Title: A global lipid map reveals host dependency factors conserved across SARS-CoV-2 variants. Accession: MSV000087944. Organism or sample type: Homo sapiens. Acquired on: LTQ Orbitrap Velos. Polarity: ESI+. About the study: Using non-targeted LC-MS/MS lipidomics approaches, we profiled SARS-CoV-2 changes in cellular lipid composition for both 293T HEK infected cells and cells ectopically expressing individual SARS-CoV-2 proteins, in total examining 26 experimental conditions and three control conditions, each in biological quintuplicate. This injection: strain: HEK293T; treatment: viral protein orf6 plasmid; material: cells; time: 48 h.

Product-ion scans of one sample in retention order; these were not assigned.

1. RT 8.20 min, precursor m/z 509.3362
strong (>30%): 466.3781 448.3646
medium (5-30%): 491.3968 465.4353 447.3610
weak (<5%): 449.0449

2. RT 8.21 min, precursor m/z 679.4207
strong (>30%): 661.4183 662.4609
medium (5-30%): 401.2239 301.2028 177.0031
weak (<5%): 291.2967 573.3675 636.4225 335.3250 292.3049 619.3008 663.6498

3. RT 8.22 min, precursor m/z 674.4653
strong (>30%): 545.1651 601.5002 657.5792
medium (5-30%): 589.2408 656.8011 600.8915 655.8118 639.5216 531.3995 600.1553 583.4504 614.3825 527.3377 615.6128 592.2858 613.3024
weak (<5%): 602.1417 616.4809 590.1660 396.9992 370.3448 471.0838 461.4634 545.9906 617.4274 629.9430 380.3743 638.6920

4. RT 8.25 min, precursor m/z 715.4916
strong (>30%): 697.1957 698.6481 633.2280 527.4016 459.2586 628.5596 655.7302 385.1679 654.3174 422.4827 554.9144 627.7086 548.0778 191.0834 460.3960 634.1405 441.3397 338.2145 402.4354 637.9807 612.4153 551.0663 365.2672 659.2602 665.9354 616.8525 420.9000 637.0673

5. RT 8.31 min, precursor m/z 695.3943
strong (>30%): 675.6196 635.3870 639.5613 613.3080 637.2863 605.2386
medium (5-30%): 435.8949 471.2454 577.4019 678.6237 582.4383 566.5335 649.8554 282.9811 418.5137 579.4329 634.1198 531.4041 551.7317 519.9238 620.4601 389.3530 665.6618 437.3780 597.4542 357.2723 554.9449 553.4501

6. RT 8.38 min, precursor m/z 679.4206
strong (>30%): 662.6050 661.4333
medium (5-30%): 309.3315
weak (<5%): 574.5457 563.4388 597.0526 491.3946 535.2997 621.4570 536.4199 663.3318 184.1127 265.2724 619.3232 600.6578

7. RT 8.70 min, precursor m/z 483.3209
strong (>30%): 466.5212 227.0235 465.5368 171.1530 467.3641 401.2216
medium (5-30%): 423.3341 425.4747 337.2566 474.4532 422.2397 437.7542 283.1242 135.0536 329.1429 239.2747 464.3365 123.1017 168.0261 188.7787 407.4315 251.2814 411.7862 454.6752 177.0996 351.2869
weak (<5%): 213.0921 399.8596

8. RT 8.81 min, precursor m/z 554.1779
strong (>30%): 537.5254
medium (5-30%): 469.1813 518.3801 541.6755 536.5571 510.9648 286.3015 377.2978 341.3055 494.1516
weak (<5%): 327.1319 479.3881 525.4925 472.0349 480.4982 196.1686 393.2969 387.3842 535.5798 255.2462 140.1116 519.2453 163.9801 296.3353 201.1198 298.3460 477.9034 241.2308

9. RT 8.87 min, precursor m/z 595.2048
strong (>30%): 577.4892 513.1208 457.3866 535.3210 537.2592 283.1880 576.7100
medium (5-30%): 509.9630 407.4218 371.2267 322.3664 554.3679 559.2842 533.6390 435.2046 463.0302 417.3358 477.0796 479.3826 443.4112 494.0939 338.7746 455.3094 519.1536 309.1878 150.1414 178.2290 359.3732

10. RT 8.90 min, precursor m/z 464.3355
strong (>30%): 292.3012 310.3114
medium (5-30%): 446.3091 390.2799 171.1388 155.0105 420.1774 333.7272 442.5436
weak (<5%): 155.0220

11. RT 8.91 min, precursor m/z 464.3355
strong (>30%): 377.1887 446.3591
medium (5-30%): 310.3373 447.2973
weak (<5%): 171.2104

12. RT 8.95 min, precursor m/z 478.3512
strong (>30%): 102.1312 377.3307
medium (5-30%): 460.4045 461.4371 302.2933 421.2449
weak (<5%): 420.3034 422.2668 228.1712 393.2641 418.2326 389.0008 382.7373 415.0629

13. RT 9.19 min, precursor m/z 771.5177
strong (>30%): 529.3115 689.2565 530.2399 710.8132 642.4175 753.5942 586.4228
medium (5-30%): 718.8820 528.6574 686.4750 714.4741 737.4352 661.0092 532.2083 547.2642 711.5281 641.7557 364.3125 357.3792 712.5656 754.7482 475.4197 713.6202 693.5356 443.3677 708.5552 397.2797 502.4142

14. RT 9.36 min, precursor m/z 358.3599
strong (>30%): 341.3770 298.2778 302.3712 97.1068
medium (5-30%): 209.1662 194.1163 271.2946

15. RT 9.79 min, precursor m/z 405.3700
strong (>30%): 387.4008 195.2138 299.3211 322.9185 369.2159 177.0894 345.2138
medium (5-30%): 337.3286 97.0844 320.9532 320.3456 199.1578 334.3521 137.0067 279.3015 118.9493 281.2884 205.0716 277.2770 344.2259 158.1951 329.1432 373.3241 218.2723 186.2278 386.4622 348.3849 349.3698

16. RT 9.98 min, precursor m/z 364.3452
strong (>30%): 290.3343 346.4029
medium (5-30%): 345.4189 253.3051
weak (<5%): 344.4048 121.1108

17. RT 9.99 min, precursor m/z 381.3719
strong (>30%): 128.9532 363.1761 278.9945 347.4221 143.8188 126.1607 217.1673 175.8304 295.2729 135.1019 100.0943

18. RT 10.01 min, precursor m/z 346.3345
strong (>30%): 272.3305 254.3136
medium (5-30%): 135.0860 121.1618 328.3936 149.0500
weak (<5%): 97.1113 95.0890 122.1551 150.1928 100.0910 84.1184 125.1356 163.1675 109.1276 107.1272 115.1131

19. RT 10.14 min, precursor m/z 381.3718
strong (>30%): 316.9020 352.7101 328.9357 137.0568 316.7791 91.1239 154.1768 223.1039 113.8478 204.7608 103.0564 116.9592 95.0050 256.3045

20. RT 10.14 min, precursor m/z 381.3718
strong (>30%): 321.1133 323.0722 324.1190 83.0538 182.1751 311.3437 191.2396
medium (5-30%): 94.9895 299.1239 143.0791 98.1126 195.2299 210.1781 203.1877 293.2561 345.3505 296.0516 151.1427 289.2785 269.0367 272.2204 249.0204 205.0920 271.1872 348.4263 127.9489 223.1502 361.0409

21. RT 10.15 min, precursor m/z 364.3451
strong (>30%): 272.2944 290.2660 346.3690
medium (5-30%): 271.2937 254.2902 248.1733 253.2668
weak (<5%): 246.9033 135.1490 272.8972 344.3124

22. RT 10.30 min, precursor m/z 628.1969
strong (>30%): 611.6248 610.7690 371.1223 546.1823 609.5964 568.2158 566.5086 596.4043 510.4335
medium (5-30%): 415.2630 223.1368 543.2120 570.3889 591.7236 445.0825 593.5341 598.3914 512.4307 177.1638 567.4402 312.0475 469.4912 513.7053 514.5477 279.2002 444.0402 355.2615 342.3612

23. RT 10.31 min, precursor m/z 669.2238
strong (>30%): 650.6154 587.2510 339.3615 338.3145 651.6453 661.1652 511.4971 553.2950 559.9526 570.8510 625.3650 609.3831
medium (5-30%): 523.5681 383.3946 476.7816 549.4019 611.2897 298.2891 631.3500 652.5355 583.8215 426.4263 588.2367 225.1688 403.3685 459.6837 244.0006 520.3230

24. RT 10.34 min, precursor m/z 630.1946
strong (>30%): 612.6292 510.3020
medium (5-30%): 544.9780 524.5482 514.1865 264.3176 570.2171 372.4117 373.1027 611.7568 572.4168 548.2781 569.3838 282.2454 367.4398 449.2072 621.4650 223.0713 512.3247 613.5623 511.5339 357.0436 532.5163 487.0994 503.8526 547.4608 392.3009 207.1788

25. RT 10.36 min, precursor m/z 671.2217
strong (>30%): 589.3350 611.3549 586.2943 573.5665 588.6686 585.6450 653.4655 652.6182 417.3370 654.5970 551.6602 613.2441
medium (5-30%): 511.7331 503.5611 572.6117 513.2535 261.1809 256.2356 591.2872 334.9707 610.2163 524.4490 541.4047 243.9083 297.3621 525.5284 584.1011 161.0885

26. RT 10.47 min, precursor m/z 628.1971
strong (>30%): 611.5432 610.0693 610.8107 583.8634 510.3744 477.3156 568.2877 570.2921 546.2927 566.8046 542.7970
medium (5-30%): 549.2702 433.4058 450.3424 546.9353 243.2456 415.3120 523.3323 371.0933 340.0473 372.2786 157.0185 593.7792 325.1636 388.8723 566.1982 419.4875 592.4702

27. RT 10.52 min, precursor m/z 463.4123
strong (>30%): 445.4950 446.1855 403.1931 405.3809 378.0414 419.2922
medium (5-30%): 175.1442 444.8704 343.3457 331.1637 454.9435 427.4765 335.8180 241.1634 277.1693 167.1381 381.8797 375.6946 421.0812 407.4280 258.9760 278.2437 381.1544 321.3545 129.0249 371.3427 263.0247 406.0322

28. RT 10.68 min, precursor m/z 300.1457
strong (>30%): 300.1455
medium (5-30%): 268.2641
weak (<5%): 269.2684 180.1537 282.2804 283.2929 191.0417 158.8019

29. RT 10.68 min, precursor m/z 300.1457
strong (>30%): 268.3077 283.2431
medium (5-30%): 243.2062 265.1909 271.2841 254.1933
weak (<5%): 256.2683 75.0423 242.0090 240.1862 219.2338 273.1837 106.1441 225.1676

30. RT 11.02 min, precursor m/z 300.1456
strong (>30%): 268.2498 283.2160
medium (5-30%): 281.7226 177.0898 198.1448
weak (<5%): 259.2050 113.1253 168.0721 273.2863 216.2035 232.2585
